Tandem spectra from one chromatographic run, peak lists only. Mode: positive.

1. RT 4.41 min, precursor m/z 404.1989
136.0724 / 56; 137.0596 / 49; 156.0733 / 39; 164.0713 / 41
178.0865 / 35; 249.1522 / 35; 253.1591 / 37; 297.1229 / 44
347.1745 / 35; 404.1971 / 100

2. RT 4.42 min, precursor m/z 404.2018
120.0763 / 40; 129.1021 / 33; 201.1271 / 34; 212.1412 / 35
267.1050 / 34; 345.1664 / 38; 349.1816 / 32; 370.1991 / 33
395.0847 / 32; 404.2015 / 100

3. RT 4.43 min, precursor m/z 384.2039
105.0704 / 43; 120.0827 / 74; 147.0518 / 58; 162.0598 / 44
208.0996 / 56; 209.0403 / 44; 245.0648 / 79; 313.2009 / 46
359.6771 / 44; 384.2039 / 100

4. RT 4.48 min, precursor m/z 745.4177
103.0360 / 11; 180.0971 / 17; 347.2076 / 11; 390.2427 / 11
409.2155 / 11; 419.1629 / 13; 537.0033 / 13; 542.4895 / 12
593.5558 / 11; 745.4185 / 100

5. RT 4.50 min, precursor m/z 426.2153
120.0802 / 18; 200.1418 / 15; 210.1130 / 42; 212.1010 / 13
233.1192 / 14; 245.0797 / 13; 251.0773 / 14; 255.0963 / 14
298.1159 / 14; 426.2146 / 100

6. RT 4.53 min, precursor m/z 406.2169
136.0740 / 30; 180.1016 / 29; 211.0724 / 22; 233.0646 / 25
249.1154 / 27; 260.1260 / 21; 281.1759 / 24; 309.0844 / 25
321.1257 / 22; 406.2184 / 100

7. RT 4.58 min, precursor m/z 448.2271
116.0775 / 19; 120.0813 / 22; 141.0616 / 18; 266.1173 / 21
307.0330 / 16; 361.1153 / 17; 445.7329 / 30; 446.1673 / 17
446.3365 / 20; 448.2257 / 100

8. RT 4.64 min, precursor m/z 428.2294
129.1042 / 21; 148.0782 / 14; 161.0797 / 16; 180.1012 / 100
227.1800 / 15; 284.1369 / 15; 304.0172 / 14; 353.1070 / 16
383.6637 / 14; 428.2238 / 30

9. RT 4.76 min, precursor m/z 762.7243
173.1281 / 100; 201.1224 / 96; 202.1240 / 18; 219.1333 / 19
229.1166 / 27; 301.1500 / 19; 401.7442 / 20; 429.2321 / 21
459.2362 / 17; 516.2362 / 18

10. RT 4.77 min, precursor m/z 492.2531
95.0824 / 18; 120.0829 / 22; 129.1036 / 18; 215.1406 / 22
229.0753 / 19; 264.1311 / 18; 265.2033 / 16; 368.1764 / 26
377.2038 / 17; 492.2495 / 100

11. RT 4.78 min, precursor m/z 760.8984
155.1162 / 15; 173.1266 / 100; 201.1219 / 41; 219.1347 / 17
243.1416 / 15; 269.1868 / 14; 329.7029 / 19; 402.2391 / 17
429.2314 / 15; 517.3115 / 14

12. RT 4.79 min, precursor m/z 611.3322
229.1523 / 21; 343.1643 / 24; 344.1724 / 23; 345.1795 / 46
349.1776 / 24; 470.2683 / 46; 486.2618 / 44; 608.3174 / 43
609.3160 / 35; 611.3331 / 100

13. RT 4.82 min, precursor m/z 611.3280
177.1031 / 14; 180.1012 / 22; 305.1601 / 15; 344.1743 / 26
345.1809 / 46; 470.2603 / 19; 486.2572 / 22; 608.8077 / 15
608.8361 / 24; 611.3306 / 100

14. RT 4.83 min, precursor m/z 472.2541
120.0778 / 16; 123.0427 / 14; 180.1051 / 14; 182.0940 / 14
301.1605 / 19; 347.1695 / 100; 348.1720 / 34; 355.0778 / 14
470.2612 / 15; 472.2527 / 23

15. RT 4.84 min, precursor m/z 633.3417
247.9458 / 12; 343.1659 / 16; 437.2386 / 14; 608.3130 / 14
608.8350 / 16; 609.3148 / 13; 630.3387 / 19; 630.8386 / 22
631.3398 / 33; 633.3362 / 100

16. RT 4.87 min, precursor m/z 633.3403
120.0826 / 12; 133.0854 / 13; 155.0685 / 12; 205.0988 / 13
481.2590 / 11; 600.2590 / 11; 630.3263 / 19; 630.8370 / 20
631.8361 / 11; 633.3374 / 100

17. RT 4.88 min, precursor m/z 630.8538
133.0873 / 100; 159.0927 / 61; 177.1095 / 84; 185.1229 / 54
199.0940 / 53; 230.1454 / 56; 326.1013 / 52; 393.2096 / 63
468.2089 / 61; 481.2562 / 55

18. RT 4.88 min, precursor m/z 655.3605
120.0812 / 26; 133.0861 / 68; 138.0931 / 25; 177.1082 / 30
217.0997 / 36; 229.1510 / 38; 305.1770 / 24; 343.1598 / 26
349.1884 / 25; 655.3524 / 100

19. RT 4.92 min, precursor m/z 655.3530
133.0816 / 7; 217.1086 / 9; 227.1061 / 8; 261.1350 / 9
279.1154 / 7; 349.1812 / 8; 437.2324 / 12; 652.3355 / 10
653.3361 / 18; 655.3516 / 100

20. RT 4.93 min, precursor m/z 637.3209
120.0801 / 6; 343.1638 / 32; 344.1712 / 100; 345.1752 / 38
469.2514 / 21; 469.3073 / 5; 470.2549 / 9; 512.2358 / 17
514.2411 / 6; 637.3211 / 44

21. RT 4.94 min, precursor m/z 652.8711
133.0837 / 100; 137.0556 / 56; 177.1136 / 57; 291.1690 / 76
303.1822 / 55; 435.2751 / 54; 437.2311 / 49; 464.2651 / 51
481.2584 / 72; 527.7661 / 51

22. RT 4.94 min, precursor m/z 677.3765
133.0865 / 29; 155.0693 / 23; 217.1207 / 15; 261.1212 / 14
305.1603 / 22; 313.1793 / 16; 452.1193 / 13; 674.8551 / 14
675.3384 / 23; 677.3667 / 100

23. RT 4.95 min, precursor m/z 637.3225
271.1438 / 4; 343.1651 / 33; 344.1725 / 100; 345.1749 / 24
346.1807 / 6; 469.2560 / 16; 470.2592 / 5; 512.2377 / 16
513.2404 / 6; 637.3223 / 30

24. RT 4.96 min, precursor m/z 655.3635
133.0863 / 71; 136.0761 / 79; 137.0616 / 73; 155.0710 / 79
177.1133 / 93; 197.1329 / 71; 199.0935 / 86; 349.1715 / 89
652.3380 / 69; 652.8369 / 100

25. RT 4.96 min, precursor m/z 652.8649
111.0448 / 79; 114.1016 / 78; 134.0863 / 73; 177.1082 / 84
189.0377 / 72; 230.1212 / 92; 233.1312 / 89; 313.1810 / 80
327.1386 / 79; 327.2018 / 100

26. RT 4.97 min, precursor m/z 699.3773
128.0650 / 19; 133.0864 / 37; 189.1689 / 19; 263.1015 / 25
437.2354 / 23; 543.1979 / 19; 637.3231 / 24; 696.8468 / 22
697.3885 / 20; 699.3797 / 100

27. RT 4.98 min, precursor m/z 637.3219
120.0820 / 8; 271.1486 / 6; 343.1632 / 45; 344.1713 / 100
345.1756 / 25; 469.2558 / 19; 470.2568 / 7; 512.2381 / 14
513.2418 / 7; 637.3217 / 29

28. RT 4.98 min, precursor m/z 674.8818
133.0847 / 100; 217.1093 / 63; 305.1580 / 75; 309.6926 / 48
349.1837 / 64; 351.1820 / 45; 361.1227 / 60; 393.2010 / 53
437.2376 / 72; 481.2479 / 69

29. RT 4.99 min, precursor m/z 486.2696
136.0739 / 5; 182.0925 / 9; 196.1059 / 7; 201.1319 / 5
289.1147 / 5; 343.1787 / 7; 345.1437 / 14; 361.1853 / 100
362.1895 / 18; 486.2678 / 29

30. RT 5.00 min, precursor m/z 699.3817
133.0852 / 18; 157.0957 / 9; 177.1146 / 13; 180.1016 / 9
349.1764 / 12; 393.2106 / 9; 696.3665 / 24; 696.8713 / 16
697.3576 / 9; 699.3792 / 100

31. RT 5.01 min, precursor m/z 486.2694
164.0810 / 14; 182.0867 / 13; 343.1767 / 14; 345.1431 / 20
359.2000 / 15; 361.1864 / 100; 362.1890 / 28; 363.1929 / 12
437.2288 / 11; 486.2676 / 24

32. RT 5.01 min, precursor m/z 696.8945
120.0797 / 67; 219.1142 / 66; 263.1368 / 60; 311.1284 / 57
349.1757 / 93; 393.2037 / 100; 415.1818 / 59; 481.2767 / 85
503.2569 / 62; 611.3043 / 67

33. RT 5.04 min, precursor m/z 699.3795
129.1021 / 8; 133.0838 / 38; 137.0602 / 10; 259.1089 / 8
315.1169 / 8; 349.1750 / 10; 393.2077 / 13; 696.3701 / 11
697.3724 / 20; 699.3740 / 100

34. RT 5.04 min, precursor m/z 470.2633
166.0858 / 22; 180.1006 / 16; 199.1812 / 20; 245.1905 / 17
277.0956 / 16; 303.1752 / 15; 344.1709 / 20; 345.1807 / 100
346.1860 / 16; 470.2666 / 33

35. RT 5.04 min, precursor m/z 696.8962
133.0854 / 100; 155.0712 / 44; 177.1124 / 39; 187.1021 / 45
244.1224 / 52; 261.1286 / 53; 287.1393 / 41; 355.2275 / 39
393.2117 / 62; 437.2391 / 46

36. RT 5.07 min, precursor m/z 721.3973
133.0860 / 6; 155.0698 / 6; 263.1338 / 8; 349.1884 / 7
479.0913 / 6; 481.2682 / 9; 718.3842 / 11; 718.8907 / 8
719.3988 / 9; 721.3915 / 100

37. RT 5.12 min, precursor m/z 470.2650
126.0908 / 8; 166.0861 / 11; 178.0898 / 5; 180.0974 / 5
194.0821 / 6; 285.1609 / 7; 344.1721 / 13; 345.1815 / 100
346.1821 / 27; 470.2640 / 47

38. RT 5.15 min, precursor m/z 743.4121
133.0859 / 40; 177.1122 / 23; 180.1012 / 19; 181.0972 / 19
185.1634 / 17; 201.1261 / 18; 229.1525 / 17; 331.1854 / 20
740.8978 / 33; 743.4040 / 100

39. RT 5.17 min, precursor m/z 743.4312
133.0831 / 100; 155.0670 / 30; 157.0877 / 27; 177.1107 / 59
181.0928 / 38; 287.1594 / 34; 292.1225 / 25; 327.1979 / 33
423.1078 / 29; 525.2909 / 31

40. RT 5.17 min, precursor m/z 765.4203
134.0841 / 13; 155.0726 / 13; 175.0908 / 12; 177.1159 / 19
187.1061 / 12; 360.1943 / 12; 481.2574 / 13; 613.3413 / 15
762.3986 / 23; 765.4171 / 100

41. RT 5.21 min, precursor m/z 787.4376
133.0855 / 63; 155.0720 / 35; 215.1437 / 43; 437.2355 / 100
481.2621 / 37; 720.6334 / 30; 784.3774 / 33; 784.4209 / 44
784.9161 / 33; 785.9355 / 40

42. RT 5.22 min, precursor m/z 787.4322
133.0840 / 43; 229.1565 / 19; 230.0852 / 18; 305.1545 / 22
331.1780 / 26; 437.2331 / 24; 525.2789 / 38; 526.2805 / 19
784.9175 / 27; 787.4304 / 100

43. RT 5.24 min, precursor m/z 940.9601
120.0789 / 14; 147.0773 / 15; 173.1279 / 43; 201.1234 / 51
226.1146 / 10; 227.1004 / 10; 244.1284 / 100; 245.1357 / 10
324.1144 / 14; 429.2326 / 12

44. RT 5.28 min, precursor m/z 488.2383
147.9572 / 7; 180.1034 / 9; 185.1310 / 7; 210.1157 / 11
295.1942 / 7; 302.1206 / 8; 331.2169 / 8; 345.1437 / 100
346.1443 / 30; 383.1652 / 9

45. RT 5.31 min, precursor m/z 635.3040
121.1035 / 21; 171.1138 / 23; 227.1011 / 28; 270.1830 / 26
343.1284 / 30; 399.1594 / 21; 413.2511 / 19; 510.2201 / 100
511.2275 / 43; 635.3113 / 31

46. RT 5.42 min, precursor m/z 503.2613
120.0798 / 4; 126.0888 / 3; 129.0681 / 4; 129.1011 / 4
209.1036 / 4; 210.1088 / 4; 326.1490 / 3; 346.1517 / 5
415.2510 / 4; 503.2593 / 100

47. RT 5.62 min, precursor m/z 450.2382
128.0707 / 12; 156.0982 / 6; 255.2117 / 6; 273.2199 / 7
325.1545 / 86; 326.1568 / 20; 430.3303 / 100; 431.3331 / 33
432.3337 / 6; 450.2379 / 7

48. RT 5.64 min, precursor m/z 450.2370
110.0722 / 11; 128.0698 / 12; 147.1145 / 10; 255.2043 / 14
310.1324 / 15; 325.1541 / 88; 326.1562 / 16; 429.3074 / 13
430.3313 / 100; 431.3351 / 38

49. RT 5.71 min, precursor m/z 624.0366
477.9873 / 4; 540.0065 / 15; 558.0170 / 5; 622.0292 / 100

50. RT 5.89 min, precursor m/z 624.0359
331.9524 / 4; 393.9694 / 4; 413.9761 / 4; 475.9920 / 4
477.9886 / 7; 540.0055 / 15; 558.0172 / 5; 622.0293 / 100

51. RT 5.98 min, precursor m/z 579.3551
108.9082 / 19; 180.1016 / 24; 279.1630 / 20; 350.2212 / 21
394.2114 / 18; 408.2343 / 26; 422.2406 / 100; 423.2542 / 73
424.2521 / 33; 547.3135 / 32

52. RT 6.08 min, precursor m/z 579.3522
180.1007 / 23; 299.1739 / 21; 300.1877 / 23; 315.1739 / 28
329.1910 / 28; 422.2452 / 100; 423.2500 / 35; 424.2503 / 23
455.2793 / 42; 547.3271 / 50

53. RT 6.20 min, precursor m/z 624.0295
475.9935 / 4; 477.9875 / 5; 540.0057 / 17; 541.0122 / 4
558.0178 / 6; 622.0290 / 100; 624.0340 / 4

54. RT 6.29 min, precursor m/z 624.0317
393.9687 / 6; 475.9881 / 4; 477.9897 / 7; 540.0046 / 16
622.0292 / 100

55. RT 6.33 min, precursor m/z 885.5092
134.1001 / 18; 263.0779 / 17; 290.1321 / 22; 561.8117 / 18
593.3271 / 21; 676.7708 / 18; 760.4263 / 18; 761.4299 / 19
785.7477 / 19; 885.5083 / 100

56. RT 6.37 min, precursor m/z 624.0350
393.9710 / 4; 477.9905 / 6; 540.0038 / 14; 558.0172 / 6
622.0284 / 100

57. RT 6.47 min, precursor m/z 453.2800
105.0681 / 26; 130.0703 / 22; 180.1040 / 33; 187.1430 / 22
256.1393 / 17; 269.1675 / 17; 313.1993 / 17; 351.2535 / 22
393.2711 / 18; 453.2773 / 100

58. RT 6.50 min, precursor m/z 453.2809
130.0755 / 15; 133.1022 / 13; 168.1007 / 16; 227.1455 / 14
313.2064 / 13; 315.1875 / 14; 344.1619 / 14; 351.2455 / 21
393.2614 / 25; 453.2809 / 100

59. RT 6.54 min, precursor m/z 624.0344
393.9716 / 4; 477.9894 / 6; 540.0054 / 11; 558.0170 / 6
622.0284 / 100

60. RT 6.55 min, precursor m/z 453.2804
52.9613 / 10; 113.9648 / 10; 147.0832 / 10; 152.0691 / 10
163.0406 / 10; 168.1383 / 10; 219.1236 / 12; 320.0480 / 11
395.0453 / 11; 453.2805 / 100

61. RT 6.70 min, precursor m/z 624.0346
393.9717 / 5; 475.9921 / 6; 477.9910 / 7; 540.0057 / 12
558.0152 / 5; 622.0295 / 100

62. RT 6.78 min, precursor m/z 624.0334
475.9914 / 5; 477.9892 / 8; 540.0043 / 16; 558.0158 / 4
622.0290 / 100

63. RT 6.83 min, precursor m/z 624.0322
393.9685 / 5; 455.9868 / 5; 475.9931 / 5; 477.9891 / 8
540.0046 / 19; 558.0160 / 7; 622.0276 / 100

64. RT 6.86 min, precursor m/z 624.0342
393.9700 / 4; 455.9868 / 4; 475.9932 / 5; 477.9874 / 8
540.0040 / 15; 622.0289 / 100; 624.0412 / 4

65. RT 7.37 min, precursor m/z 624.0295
331.9518 / 4; 393.9694 / 6; 477.9899 / 6; 540.0056 / 17
558.0108 / 7; 622.0291 / 100; 624.0320 / 4

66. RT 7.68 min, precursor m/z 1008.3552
344.0952 / 21; 362.1096 / 22; 380.1178 / 26; 438.0854 / 26
456.0928 / 74; 629.2315 / 30; 630.2332 / 24; 647.2504 / 33
723.2207 / 100; 724.2289 / 39

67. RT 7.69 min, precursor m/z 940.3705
286.1454 / 8; 308.1233 / 7; 370.0953 / 71; 371.0969 / 13
388.1079 / 100; 389.1094 / 14; 406.1157 / 23; 655.2338 / 59
656.2411 / 28; 657.2357 / 10

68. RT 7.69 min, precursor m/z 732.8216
286.1434 / 14; 298.1466 / 27; 305.1163 / 27; 308.1235 / 14
348.1151 / 15; 447.6866 / 100; 448.1891 / 85; 448.6893 / 32
456.6923 / 52; 457.1978 / 17

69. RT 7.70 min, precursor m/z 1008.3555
308.1243 / 30; 344.0971 / 35; 362.1066 / 48; 438.0824 / 54
439.0855 / 23; 456.0938 / 100; 457.0980 / 26; 629.2283 / 36
723.2192 / 98; 724.2181 / 45

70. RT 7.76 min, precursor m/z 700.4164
286.1437 / 12; 287.1468 / 5; 308.1247 / 100; 309.1304 / 20
326.1431 / 6; 413.2667 / 31; 414.2715 / 11; 415.2831 / 23
416.2834 / 11

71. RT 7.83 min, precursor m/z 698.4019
286.1435 / 4; 308.1257 / 68; 309.1276 / 8; 326.1345 / 5
411.2537 / 10; 413.2675 / 100; 414.2680 / 29; 415.2786 / 11
416.2803 / 4

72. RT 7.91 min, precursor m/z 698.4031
286.1431 / 6; 308.1257 / 80; 309.1290 / 9; 409.1771 / 6
413.2654 / 100; 414.2696 / 29; 415.2737 / 6

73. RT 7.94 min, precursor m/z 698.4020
286.1442 / 4; 287.1487 / 5; 308.1259 / 79; 309.1303 / 23
409.1771 / 5; 411.2442 / 9; 413.2652 / 100; 414.2690 / 34
415.2755 / 7; 431.2801 / 7

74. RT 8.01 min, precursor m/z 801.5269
373.2782 / 10; 391.2878 / 8; 409.1718 / 14; 411.2535 / 77
412.2511 / 27; 413.2667 / 100; 414.2673 / 30; 415.2769 / 9
437.1906 / 10; 692.2795 / 13

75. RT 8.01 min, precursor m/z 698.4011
110.0689 / 13; 180.1025 / 14; 201.0573 / 27; 286.1448 / 67
307.2193 / 27; 308.1259 / 70; 411.2495 / 72; 412.2483 / 30
413.2682 / 100; 414.2689 / 43

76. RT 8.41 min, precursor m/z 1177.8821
339.2671 / 7; 357.2790 / 100; 358.2811 / 28; 359.2837 / 4
375.2885 / 20; 376.2926 / 6; 785.5939 / 11; 786.5939 / 5

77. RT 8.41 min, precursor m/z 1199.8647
415.2822 / 100; 416.2845 / 26; 433.2912 / 13; 434.2937 / 5
807.5726 / 13; 808.5747 / 7

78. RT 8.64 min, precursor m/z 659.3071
187.0966 / 12; 334.1412 / 45; 335.1459 / 9; 336.1571 / 9
338.1740 / 15; 348.1569 / 100; 349.1581 / 31; 349.1926 / 16
350.1642 / 8; 509.2144 / 6

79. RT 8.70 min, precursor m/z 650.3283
259.0955 / 8; 334.1405 / 22; 335.1425 / 9; 337.1049 / 11
337.2361 / 8; 338.1729 / 100; 339.1765 / 20; 339.2489 / 14
340.1783 / 7; 348.1566 / 8

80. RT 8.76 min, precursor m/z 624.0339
227.0680 / 6; 455.9875 / 5; 477.9902 / 4; 540.0062 / 13
558.0170 / 7; 622.0293 / 100

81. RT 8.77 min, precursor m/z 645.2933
257.2079 / 9; 279.2303 / 13; 334.1400 / 100; 335.1414 / 30
336.1413 / 12; 337.2354 / 10; 338.1732 / 38; 352.1580 / 17
366.1946 / 10; 531.3253 / 9

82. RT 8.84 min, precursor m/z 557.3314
155.0657 / 11; 201.0532 / 12; 246.1857 / 10; 334.1420 / 100
335.1447 / 21; 335.2134 / 12; 337.2728 / 9; 338.1746 / 29
472.1749 / 13; 473.1766 / 12

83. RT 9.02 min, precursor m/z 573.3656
112.0742 / 19; 189.1098 / 13; 201.0552 / 23; 246.1800 / 48
349.2303 / 11; 350.1717 / 100; 350.9733 / 11; 351.1752 / 28
444.1817 / 15; 571.2755 / 12

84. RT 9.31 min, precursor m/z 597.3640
201.1123 / 5; 258.1823 / 24; 259.1812 / 5; 276.1918 / 5
362.1719 / 100; 363.1741 / 31; 364.1753 / 5

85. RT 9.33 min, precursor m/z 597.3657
150.0658 / 5; 258.1828 / 32; 259.1836 / 6; 276.1883 / 7
286.1481 / 5; 312.1613 / 7; 343.2206 / 5; 362.1722 / 100
363.1744 / 26; 595.3827 / 6

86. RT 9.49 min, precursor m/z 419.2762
145.0290 / 12; 149.0591 / 14; 161.1045 / 13; 189.1495 / 13
199.1528 / 15; 276.8127 / 13; 341.2769 / 15; 359.2628 / 15
383.3397 / 16; 419.2753 / 100

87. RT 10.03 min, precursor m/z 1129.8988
149.1334 / 5; 169.1215 / 5; 195.1365 / 6; 223.1700 / 4
249.1838 / 5; 323.2749 / 5; 341.2833 / 16; 342.2864 / 6
359.2947 / 100; 360.2969 / 30

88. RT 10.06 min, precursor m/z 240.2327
131.0379 / 11; 140.0199 / 11; 143.0896 / 11; 149.0690 / 12
155.0842 / 10; 157.1406 / 11; 198.9596 / 10; 220.2102 / 11
223.2143 / 11; 240.2315 / 100

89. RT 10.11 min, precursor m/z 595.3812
166.0868 / 21; 180.1017 / 15; 181.1054 / 14; 301.1422 / 67
317.2081 / 14; 319.2248 / 100; 320.2318 / 14; 321.2392 / 14
593.4013 / 16; 595.3795 / 94

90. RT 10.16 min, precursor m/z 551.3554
180.1026 / 16; 189.1253 / 12; 252.2284 / 10; 257.1599 / 10
301.1409 / 87; 302.1450 / 21; 413.2111 / 10; 431.2197 / 16
509.2642 / 16; 551.3569 / 100

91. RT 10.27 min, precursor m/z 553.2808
130.0886 / 6; 301.1365 / 10; 357.2352 / 10; 380.2606 / 6
415.2024 / 6; 479.2481 / 7; 507.2697 / 7; 509.2560 / 18
551.3564 / 30; 553.2814 / 100

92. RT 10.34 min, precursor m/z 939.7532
339.2214 / 22; 340.2234 / 4; 357.2318 / 38; 358.2350 / 7
375.2423 / 16; 639.4876 / 100; 640.4907 / 37; 641.4936 / 11

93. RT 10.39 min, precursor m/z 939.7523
339.2208 / 19; 340.2241 / 4; 357.2319 / 36; 358.2352 / 7
375.2419 / 15; 639.4879 / 100; 640.4907 / 39; 641.4933 / 9

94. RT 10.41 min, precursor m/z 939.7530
339.2211 / 19; 357.2321 / 37; 358.2350 / 7; 375.2428 / 16
639.4882 / 100; 640.4908 / 36; 641.4935 / 9

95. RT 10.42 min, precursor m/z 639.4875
321.2105 / 24; 323.2551 / 13; 337.2705 / 20; 339.2207 / 100
340.2227 / 21; 357.2310 / 88; 358.2339 / 27; 375.2422 / 27
376.2435 / 16; 639.4908 / 35

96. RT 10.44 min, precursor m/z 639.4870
321.2101 / 21; 323.2530 / 15; 337.2723 / 15; 339.2197 / 100
340.2243 / 17; 357.2305 / 93; 358.2333 / 25; 375.2415 / 44
376.2463 / 6; 639.4835 / 20

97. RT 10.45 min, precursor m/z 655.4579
299.1148 / 12; 335.1714 / 11; 336.1768 / 36; 337.1823 / 78
338.1864 / 15; 339.1837 / 22; 354.1933 / 10; 355.1924 / 100
356.1972 / 23; 359.2549 / 19

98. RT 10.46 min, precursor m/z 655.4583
299.1153 / 13; 336.1760 / 31; 337.1815 / 61; 338.1840 / 21
339.1829 / 18; 354.1907 / 14; 355.1934 / 100; 356.1949 / 26
357.1935 / 12; 359.2559 / 27

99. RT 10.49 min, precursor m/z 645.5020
343.2204 / 13; 345.2372 / 100; 346.2399 / 21

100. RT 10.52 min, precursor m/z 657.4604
271.0835 / 15; 299.1158 / 15; 336.1769 / 28; 337.1819 / 70
338.1862 / 15; 339.1838 / 22; 355.1924 / 100; 356.1954 / 23
357.1932 / 17; 359.2549 / 58

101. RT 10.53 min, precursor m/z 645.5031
343.2213 / 24; 344.2214 / 5; 345.2369 / 100; 346.2397 / 20
347.2407 / 5

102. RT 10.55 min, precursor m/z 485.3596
195.0984 / 9; 314.2713 / 6; 319.1530 / 6; 320.2299 / 7
321.2053 / 9; 321.2761 / 38; 322.2822 / 14; 323.2546 / 7
483.3454 / 11; 485.3591 / 100

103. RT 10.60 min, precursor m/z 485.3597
129.0931 / 6; 146.0607 / 9; 159.0955 / 6; 171.1080 / 6
213.0924 / 8; 321.2169 / 8; 321.2763 / 40; 322.2735 / 17
339.2161 / 14; 485.3610 / 100

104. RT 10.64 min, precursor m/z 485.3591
135.1173 / 10; 159.0966 / 10; 233.0618 / 10; 321.2783 / 33
322.2812 / 18; 339.2188 / 13; 355.2127 / 11; 374.2150 / 11
413.1985 / 11; 485.3579 / 100

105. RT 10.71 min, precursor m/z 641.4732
141.1245 / 5; 161.1302 / 5; 281.2458 / 5; 299.2573 / 18
300.2555 / 6; 321.2407 / 11; 323.2904 / 5; 343.2214 / 100
344.2251 / 28

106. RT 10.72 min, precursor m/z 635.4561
321.2387 / 33; 335.1597 / 8; 337.2072 / 57; 338.2091 / 19
339.2081 / 7; 355.2178 / 100; 356.2195 / 23; 373.2252 / 85
374.2310 / 18; 635.4539 / 36

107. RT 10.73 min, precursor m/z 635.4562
299.2548 / 18; 321.2387 / 36; 328.2326 / 9; 337.2078 / 75
338.2097 / 18; 355.2150 / 100; 356.2184 / 22; 373.2271 / 67
374.2268 / 14; 635.4567 / 49

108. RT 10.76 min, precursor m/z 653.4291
215.0583 / 27; 271.0829 / 30; 352.1709 / 19; 353.1769 / 34
355.1780 / 33; 370.1912 / 20; 371.1884 / 100; 372.1906 / 25
373.1870 / 52; 653.4283 / 21

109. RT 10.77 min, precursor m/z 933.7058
337.2055 / 11; 355.2152 / 23; 373.2255 / 10; 635.4556 / 100
636.4580 / 37; 637.4636 / 9

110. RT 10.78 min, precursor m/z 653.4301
215.0565 / 17; 271.0829 / 16; 352.1713 / 14; 353.1752 / 35
355.1772 / 23; 371.1875 / 100; 372.1917 / 20; 373.1877 / 49
375.1848 / 25; 653.4276 / 14

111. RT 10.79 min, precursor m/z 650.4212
215.0567 / 15; 271.0834 / 18; 350.1549 / 16; 352.1709 / 23
353.1766 / 29; 355.1769 / 21; 370.1877 / 18; 371.1876 / 100
372.1884 / 15; 373.1889 / 41

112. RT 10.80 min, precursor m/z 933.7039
337.2059 / 8; 355.2135 / 22; 356.2178 / 6; 373.2263 / 13
635.4554 / 100; 636.4587 / 35; 637.4614 / 9

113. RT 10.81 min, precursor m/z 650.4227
215.0574 / 15; 271.0819 / 14; 321.2407 / 13; 350.1536 / 15
352.1696 / 23; 353.1767 / 28; 370.1901 / 18; 371.1882 / 100
372.1881 / 18; 373.1899 / 38

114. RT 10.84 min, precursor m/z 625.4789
321.2396 / 30; 322.2424 / 10; 327.2296 / 100; 328.2320 / 26
622.0303 / 22; 623.0339 / 14

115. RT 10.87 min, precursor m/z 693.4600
321.2380 / 50; 354.1858 / 50; 355.1786 / 54; 370.1859 / 79
371.1901 / 83; 373.1884 / 100; 374.1925 / 53; 388.1970 / 53
392.2170 / 55; 395.2097 / 50

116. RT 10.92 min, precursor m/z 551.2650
348.3163 / 8; 355.2133 / 7; 451.2475 / 10; 478.2349 / 7
495.2762 / 15; 496.2825 / 9; 523.2687 / 57; 524.2726 / 15
525.2791 / 7; 551.2656 / 100

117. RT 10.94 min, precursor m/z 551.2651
373.2321 / 9; 423.2469 / 10; 436.2159 / 11; 451.2506 / 13
495.2729 / 19; 496.2795 / 16; 508.2471 / 17; 523.2695 / 51
524.2674 / 13; 551.2669 / 100

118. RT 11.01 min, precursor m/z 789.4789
374.2264 / 5; 404.2213 / 11; 406.2365 / 100; 407.2397 / 26
407.3643 / 5; 408.2383 / 6; 471.3260 / 5; 489.6566 / 5
731.3884 / 4

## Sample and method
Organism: Homo sapiens
MS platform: maXis
Study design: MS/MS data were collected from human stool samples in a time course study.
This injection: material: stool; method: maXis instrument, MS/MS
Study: Human Stool Study from Human Stool
